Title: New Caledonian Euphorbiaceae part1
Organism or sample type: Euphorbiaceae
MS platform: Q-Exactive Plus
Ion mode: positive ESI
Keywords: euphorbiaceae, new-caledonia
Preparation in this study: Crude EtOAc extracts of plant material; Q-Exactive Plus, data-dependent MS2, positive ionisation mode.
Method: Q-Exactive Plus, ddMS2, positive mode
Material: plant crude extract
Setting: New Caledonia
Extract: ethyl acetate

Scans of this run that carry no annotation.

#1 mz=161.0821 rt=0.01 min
mass/charge | int
161.0823 | 100
136.0504 | 4
134.0714 | 23
121.0639 | 30
120.0557 | 73
119.0603 | 22
111.0556 | 6
108.0558 | 7
107.0605 | 5
97.0106 | 3
96.0447 | 19
95.0606 | 19
94.0534 | 4
93.0451 | 65
92.0501 | 6
79.0296 | 14
69.0451 | 4
68.0501 | 39
67.0297 | 5
54.0345 | 17

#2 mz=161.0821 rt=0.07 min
mass/charge | int
161.0822 | 100
134.0714 | 24
121.0643 | 23
120.0558 | 80
119.0605 | 26
111.0553 | 4
108.0558 | 3
107.0607 | 4
96.0447 | 24
95.0609 | 22
94.0531 | 3
94.0404 | 4
93.0451 | 72
92.0498 | 4
79.0295 | 17
78.0343 | 3
69.0453 | 4
68.0501 | 37
67.0295 | 4
66.0343 | 4
54.0345 | 12

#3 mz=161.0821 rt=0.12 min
mass/charge | int
161.0822 | 100
134.0713 | 14
121.0638 | 21
120.0557 | 68
119.0608 | 15
111.0554 | 6
108.0557 | 7
96.0446 | 18
95.0606 | 19
93.0451 | 65
92.0500 | 6
79.0295 | 4
69.0452 | 3
68.0500 | 39
67.0294 | 6
54.0344 | 7

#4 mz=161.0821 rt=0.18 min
mass/charge | int
161.0822 | 100
134.0714 | 21
121.0636 | 19
120.0557 | 86
119.0608 | 25
111.0554 | 4
107.0608 | 4
96.0448 | 22
95.0607 | 15
93.0450 | 58
92.0499 | 6
79.0296 | 17
69.0452 | 13
68.0501 | 37
67.0295 | 7
54.0345 | 18

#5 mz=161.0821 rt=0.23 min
mass/charge | int
161.0821 | 100
134.0712 | 20
121.0642 | 28
120.0558 | 92
119.0605 | 19
111.0550 | 4
107.0602 | 3
105.0447 | 5
103.9628 | 3
96.0449 | 24
95.0607 | 23
94.0532 | 5
93.0451 | 70
92.0497 | 12
80.0501 | 4
79.0294 | 15
69.0453 | 5
68.0500 | 43
67.0296 | 5
66.0343 | 5
57.0453 | 4
54.0346 | 11

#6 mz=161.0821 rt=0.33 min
mass/charge | int
161.0822 | 100
134.0713 | 21
121.0641 | 25
120.0558 | 89
119.0604 | 18
111.0555 | 7
108.0555 | 4
107.0605 | 5
96.0445 | 28
95.0607 | 23
93.0451 | 64
92.0499 | 13
91.0542 | 3
80.0502 | 3
79.0294 | 13
69.0454 | 6
68.0501 | 40
67.0296 | 4
54.0347 | 3

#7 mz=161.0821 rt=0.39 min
mass/charge | int
161.0820 | 100
136.0505 | 6
134.0715 | 15
121.0639 | 28
120.0558 | 85
119.0606 | 19
111.0548 | 4
108.0559 | 4
107.0603 | 6
96.0446 | 18
95.0607 | 20
94.0530 | 4
93.0450 | 57
92.0499 | 6
79.0295 | 15
69.0455 | 7
68.0500 | 38
67.0296 | 4
66.0345 | 4
54.0345 | 14

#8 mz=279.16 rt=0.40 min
mass/charge | int
208.0152 | 6
149.0234 | 100
137.1308 | 6
57.0705 | 13

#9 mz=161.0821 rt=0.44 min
mass/charge | int
161.0822 | 100
134.0712 | 24
121.0639 | 26
120.0557 | 97
119.0604 | 20
111.0553 | 7
108.0566 | 6
107.0606 | 4
105.0453 | 4
96.0446 | 31
95.0608 | 13
93.0451 | 67
92.0498 | 4
80.0500 | 4
79.0298 | 8
69.0453 | 6
68.0501 | 44
67.0300 | 4
66.0343 | 5
54.0345 | 7

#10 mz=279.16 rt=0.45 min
mass/charge | int
266.2466 | 6
223.2040 | 6
159.0528 | 6
149.0234 | 100
147.8304 | 7
64.0954 | 35
64.0924 | 31
64.0893 | 7

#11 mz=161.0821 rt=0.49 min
mass/charge | int
161.0822 | 100
134.0715 | 19
121.0642 | 36
120.0557 | 91
119.0607 | 25
108.0558 | 5
96.0448 | 20
95.0608 | 24
93.0452 | 74
79.0295 | 9
69.0454 | 8
68.0502 | 37
54.0346 | 16

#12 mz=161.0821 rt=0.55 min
mass/charge | int
161.0823 | 100
152.1639 | 3
134.0711 | 24
121.0637 | 28
120.0558 | 79
119.0604 | 20
111.0552 | 6
108.0560 | 3
107.0605 | 5
105.0446 | 5
96.0449 | 32
95.0607 | 20
94.0406 | 4
93.0452 | 70
92.0502 | 7
79.0296 | 17
78.0338 | 4
73.9791 | 4
69.0452 | 7
68.0501 | 54
67.0296 | 5
54.0345 | 16

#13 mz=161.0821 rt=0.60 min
mass/charge | int
161.0823 | 100
134.0714 | 18
121.0638 | 26
120.0558 | 78
119.0605 | 15
111.0555 | 4
108.0558 | 4
107.0607 | 4
105.0452 | 3
96.0447 | 28
95.0606 | 18
94.0531 | 5
93.0451 | 72
92.0499 | 12
81.0448 | 3
79.0296 | 13
69.0452 | 8
68.0500 | 40
67.0296 | 5
66.9575 | 3
65.0902 | 14
54.0345 | 11

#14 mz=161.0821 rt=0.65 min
mass/charge | int
161.0824 | 100
134.0712 | 20
132.9855 | 4
121.0639 | 29
120.0558 | 86
119.0607 | 17
111.0556 | 6
96.0445 | 15
95.0608 | 16
93.0452 | 56
79.0294 | 6
68.0501 | 38
67.0298 | 5
54.0345 | 6

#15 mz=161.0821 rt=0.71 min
mass/charge | int
161.0822 | 100
136.0507 | 7
134.0712 | 11
121.0633 | 25
120.0557 | 72
119.0605 | 8
114.9810 | 5
108.0558 | 5
96.0446 | 22
95.0605 | 6
93.0451 | 59
92.0501 | 7
79.0299 | 6
69.0452 | 6
68.0501 | 33
67.0296 | 5
54.0344 | 10

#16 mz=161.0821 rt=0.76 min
mass/charge | int
161.0822 | 100
134.0712 | 25
121.0634 | 11
120.0559 | 79
119.0606 | 11
108.0561 | 7
96.0449 | 7
95.0609 | 11
93.0452 | 51
92.0503 | 8
69.0455 | 6
68.0501 | 36

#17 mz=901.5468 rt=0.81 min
mass/charge | int
606.2412 | 3
605.2396 | 12
577.2427 | 2
574.2156 | 6
573.2134 | 27
563.2280 | 5
562.2199 | 3
555.2024 | 8
546.2218 | 23
545.2186 | 100
535.2346 | 5
530.2267 | 5
529.2236 | 22
527.2082 | 5
518.2286 | 5
517.2236 | 21
516.2154 | 2
501.2363 | 4
500.2123 | 5
499.2128 | 24
473.1928 | 4
471.2200 | 3
97.1015 | 2
83.0860 | 3
69.0705 | 4

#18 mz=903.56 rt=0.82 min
mass/charge | int
607.2468 | 4
606.2430 | 11
605.2398 | 6
575.2196 | 10
574.2167 | 30
573.2137 | 14
564.2325 | 5
563.2239 | 4
559.2352 | 12
556.2056 | 8
555.2037 | 5
548.2292 | 4
547.2248 | 31
546.2218 | 100
545.2187 | 55
536.2379 | 6
532.2457 | 6
531.2380 | 30
530.2271 | 24
529.2224 | 16
528.2116 | 7
519.2325 | 7
518.2270 | 24
517.2228 | 14
515.2467 | 11
503.2525 | 5
502.2379 | 5
501.2296 | 9
500.2173 | 25
499.2126 | 15
490.2338 | 4
485.2346 | 10
476.2611 | 4
474.1946 | 5
472.2223 | 4
69.0705 | 7

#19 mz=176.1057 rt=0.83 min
mass/charge | int
168.9617 | 19
166.9663 | 7
161.9523 | 4
153.9590 | 18
152.9666 | 38
152.9520 | 5
150.9699 | 15
150.9511 | 90
148.9557 | 32
145.9570 | 8
143.9413 | 14
135.9576 | 3
134.9562 | 100
132.9609 | 40
128.0005 | 4
125.9849 | 4
122.9411 | 26
121.1014 | 5
120.9407 | 7
119.0857 | 4
118.9433 | 4
116.9722 | 43
113.9640 | 4
107.9507 | 3
107.0861 | 3
104.9307 | 5
95.0858 | 3
90.9482 | 10
89.9404 | 7
88.9529 | 3
79.0218 | 43
72.9377 | 16
71.9299 | 3
70.9425 | 3
61.0114 | 33
56.9429 | 5

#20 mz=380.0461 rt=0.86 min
mass/charge | int
295.9962 | 3
294.9932 | 72
276.9820 | 9
275.0209 | 7
264.9829 | 7
252.9996 | 6
246.9719 | 5
236.9894 | 2
235.9933 | 8
234.9902 | 100
222.9721 | 3
218.9774 | 29
216.9791 | 16
210.9723 | 3
206.9777 | 2
204.9615 | 55
198.9690 | 3
196.9567 | 14
192.9618 | 52
191.9539 | 8
188.9671 | 8
186.9687 | 6
185.9639 | 3
178.9457 | 13
168.9610 | 24
167.9533 | 2
158.9741 | 9
152.9661 | 2
150.9511 | 46
134.9563 | 6
79.0216 | 6
65.0562 | 4
65.0526 | 5
61.0113 | 9

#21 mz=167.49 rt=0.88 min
mass/charge | int
157.0108 | 24
155.9538 | 3
152.9662 | 5
152.9302 | 34
150.9510 | 18
149.9431 | 4
144.9875 | 4
144.9566 | 2
143.9668 | 5
141.0161 | 5
139.0002 | 4
137.9432 | 3
134.9559 | 11
134.9197 | 100
124.9897 | 4
123.9916 | 7
117.9596 | 4
116.9093 | 17
115.9839 | 5
114.9863 | 8
108.9585 | 3
108.0168 | 3
107.9507 | 4
102.9479 | 4
90.9480 | 18
89.9401 | 6
88.9530 | 3
81.0173 | 3
79.0217 | 57
78.0139 | 30
72.9376 | 10
71.9299 | 12
62.9905 | 16
62.0191 | 8
61.0113 | 22
55.9351 | 2

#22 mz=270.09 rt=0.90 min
mass/charge | int
243.0835 | 23
227.9750 | 5
210.9675 | 3
209.9645 | 18
192.9621 | 4
191.9545 | 12
185.0423 | 16
181.9698 | 3
180.9626 | 4
179.9543 | 22
165.9749 | 10
165.9388 | 4
164.9602 | 2
163.9598 | 32
162.9516 | 29
147.9646 | 2
147.9285 | 2
118.9434 | 5
102.9485 | 8
85.9458 | 3
84.9380 | 2
81.0313 | 7
79.0216 | 21
67.9354 | 5
63.0269 | 42
62.0191 | 100
61.0113 | 27
51.9406 | 3

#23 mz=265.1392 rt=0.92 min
mass/charge | int
205.9264 | 12
204.9657 | 32
204.9494 | 11
192.9621 | 5
186.9398 | 20
176.9696 | 6
160.9512 | 5
159.0233 | 6
150.9508 | 5
144.9468 | 7
143.9539 | 4
142.9503 | 100
111.8848 | 3
97.0287 | 3
85.0288 | 22
83.0584 | 3
79.0215 | 23
78.0138 | 3
62.0192 | 7
61.0140 | 4
61.0114 | 30

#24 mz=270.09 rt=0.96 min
mass/charge | int
251.9638 | 3
243.0842 | 16
237.9053 | 3
227.9750 | 4
220.8259 | 3
209.9648 | 17
192.9617 | 3
191.9539 | 17
180.9610 | 4
179.9543 | 21
165.9384 | 3
163.9596 | 28
162.9515 | 27
148.9429 | 3
118.9432 | 12
102.9484 | 5
94.9345 | 2
85.9461 | 5
79.0217 | 22
67.9354 | 3
63.0270 | 44
62.0191 | 100
61.0113 | 20

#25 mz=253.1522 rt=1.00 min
mass/charge | int
253.1520 | 100
235.1411 | 1
194.9595 | 1
193.9623 | 1
192.9620 | 10
183.7750 | 1
178.9462 | 1
176.9507 | 1
150.9714 | 1
148.9557 | 1
132.9606 | 1
116.9142 | 1
79.0216 | 1
64.9247 | 3
62.0191 | 1
61.0113 | 6

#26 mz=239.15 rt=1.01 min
mass/charge | int
239.1464 | 2
180.0734 | 11
179.9540 | 3
179.0702 | 44
151.0755 | 4
148.0473 | 5
147.0440 | 26
138.0630 | 16
137.0597 | 100
120.0524 | 3
119.0493 | 19
109.0144 | 2
89.0602 | 3
62.0191 | 3
61.0113 | 3
60.0814 | 44

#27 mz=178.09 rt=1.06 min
mass/charge | int
178.0861 | 73
168.9615 | 22
155.9548 | 2
152.9666 | 39
150.9509 | 92
137.0594 | 3
134.9561 | 100
133.9588 | 5
121.1011 | 2
120.9405 | 3
118.9429 | 3
118.9247 | 2
107.9505 | 4
90.9481 | 7
89.9401 | 5
79.0217 | 17
72.9376 | 8
61.0113 | 17
56.9429 | 2

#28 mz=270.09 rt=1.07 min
mass/charge | int
270.0932 | 9
258.7787 | 5
243.0844 | 6
209.9644 | 18
191.9535 | 6
189.9541 | 5
181.9692 | 7
179.9543 | 23
165.9396 | 4
163.9593 | 27
163.8482 | 5
162.9510 | 24
118.9427 | 7
102.9483 | 5
79.0215 | 19
70.0651 | 4
67.9353 | 9
64.9686 | 29
63.0269 | 45
62.0191 | 100
61.0112 | 25

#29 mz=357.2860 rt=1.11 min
mass/charge | int
357.2858 | 50
341.2635 | 4
340.2587 | 34
339.2745 | 12
322.2485 | 12
245.2050 | 7
244.2018 | 62
228.1788 | 9
227.1752 | 100
226.1908 | 8
210.1682 | 3
210.1488 | 2
209.1647 | 25
131.1179 | 32
115.0949 | 4
114.0915 | 95
113.1077 | 4
96.0812 | 17
69.0705 | 3

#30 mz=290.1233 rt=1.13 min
mass/charge | int
287.8081 | 3
220.9034 | 3
205.0983 | 4
200.0935 | 4
166.0862 | 4
144.0656 | 100
139.0390 | 3
127.0391 | 22
126.0552 | 22
123.0441 | 4
109.0288 | 14
104.0709 | 20
99.0445 | 3
98.0607 | 3
97.0287 | 72
96.0445 | 13
86.0605 | 4
84.0450 | 21
81.0339 | 4
79.0216 | 4
69.0340 | 6
59.0497 | 6
57.0472 | 3

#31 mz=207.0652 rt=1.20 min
mass/charge | int
207.0651 | 16
190.0580 | 9
189.0545 | 100
184.9689 | 5
178.0576 | 5
177.0545 | 54
175.0389 | 11
161.0596 | 3
147.0439 | 21
146.0314 | 3
145.0283 | 39
129.0334 | 6
119.0492 | 10
91.0545 | 5

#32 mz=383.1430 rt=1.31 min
mass/charge | int
383.1409 | 21
357.1345 | 8
356.1313 | 100
325.1009 | 19
298.0894 | 45
154.0473 | 3

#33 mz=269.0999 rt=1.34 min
mass/charge | int
269.0992 | 100
245.0105 | 12
229.0808 | 3
227.9702 | 4
209.9648 | 3
208.9552 | 3
191.0692 | 3
177.0544 | 41
167.0703 | 15
163.9588 | 4
162.9512 | 3
149.0596 | 9
146.9456 | 11
142.9995 | 3
121.0644 | 4
79.0218 | 3
65.8822 | 6
63.0268 | 4
62.0191 | 14
61.0112 | 5

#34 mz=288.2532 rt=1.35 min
mass/charge | int
288.2530 | 36
202.1799 | 21
184.1695 | 4
128.1069 | 4
123.1170 | 3
103.0950 | 3
102.0916 | 100
85.0652 | 6
69.0704 | 7
62.0607 | 14

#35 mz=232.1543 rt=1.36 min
mass/charge | int
215.1472 | 2
214.1435 | 25
132.1019 | 17
115.0946 | 6
115.0756 | 5
114.0915 | 100
101.0601 | 5
97.0651 | 2
96.0809 | 4
69.0705 | 4
55.0550 | 5

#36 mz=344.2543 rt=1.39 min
mass/charge | int
327.2258 | 11
326.2433 | 16
244.2018 | 13
228.1798 | 3
228.1594 | 12
227.1752 | 35
226.1919 | 2
214.1437 | 3
209.0810 | 2
181.0495 | 3
133.0861 | 3
131.1179 | 18
115.0950 | 4
114.0915 | 100
96.0811 | 5
89.0601 | 8
69.0704 | 2

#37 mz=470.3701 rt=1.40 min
mass/charge | int
470.3698 | 52
454.3449 | 2
453.3437 | 32
452.3595 | 22
435.3339 | 8
358.2884 | 8
357.2857 | 57
341.2598 | 3
340.2587 | 46
339.2755 | 12
323.2518 | 3
322.2483 | 42
245.2049 | 5
244.2015 | 46
228.1791 | 8
228.1591 | 19
227.1972 | 3
227.1751 | 88
226.1909 | 19
210.1680 | 3
209.1647 | 50
131.1179 | 21
115.0950 | 2
114.0915 | 100
113.1076 | 6
96.0811 | 25
65.9252 | 6

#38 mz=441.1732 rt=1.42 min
mass/charge | int
441.1728 | 100
431.3609 | 1
426.1475 | 1
403.3031 | 1
279.1194 | 6
259.0782 | 5
231.1706 | 1
205.0823 | 1
204.0754 | 8
203.0527 | 4
202.0449 | 1
201.0368 | 4
185.0417 | 5
157.0470 | 1
113.0210 | 5
112.0132 | 3
96.0184 | 1
95.0107 | 1
94.9122 | 1
84.0190 | 1
83.0110 | 1
82.0396 | 1
63.9171 | 10
51.9470 | 1

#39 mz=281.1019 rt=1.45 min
mass/charge | int
263.0910 | 27
251.0900 | 5
250.0829 | 11
248.0677 | 11
236.0679 | 6
235.0957 | 22
234.0885 | 26
233.0443 | 9
232.0722 | 6
223.0968 | 9
222.0841 | 7
221.0807 | 64
220.0729 | 27
219.1016 | 6
219.0653 | 19
209.0806 | 12
208.0726 | 9
207.1018 | 9
207.0643 | 6
206.0570 | 16
205.0494 | 10
204.0779 | 35
203.0704 | 7
197.0814 | 7
195.1013 | 14
192.0779 | 19
191.0700 | 31
191.0333 | 6
189.0551 | 7
182.0571 | 7
181.0858 | 17
178.0624 | 16
176.0830 | 13
166.0625 | 6
81.0340 | 100
55.0186 | 14

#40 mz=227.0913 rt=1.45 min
mass/charge | int
227.0915 | 5
212.0680 | 3
210.0831 | 4
209.0807 | 34
196.0729 | 7
195.0651 | 18
194.0571 | 3
184.0712 | 2
183.0653 | 10
181.0857 | 24
179.0668 | 7
178.0624 | 84
168.0737 | 9
167.0702 | 100
167.0036 | 5
166.0623 | 27
164.0469 | 4
163.0389 | 9
155.0701 | 9
153.0547 | 4
152.0467 | 12
151.0754 | 6
140.0785 | 2
139.0753 | 25
137.0597 | 10
136.0515 | 2
135.0440 | 8
125.0597 | 4
109.0651 | 8
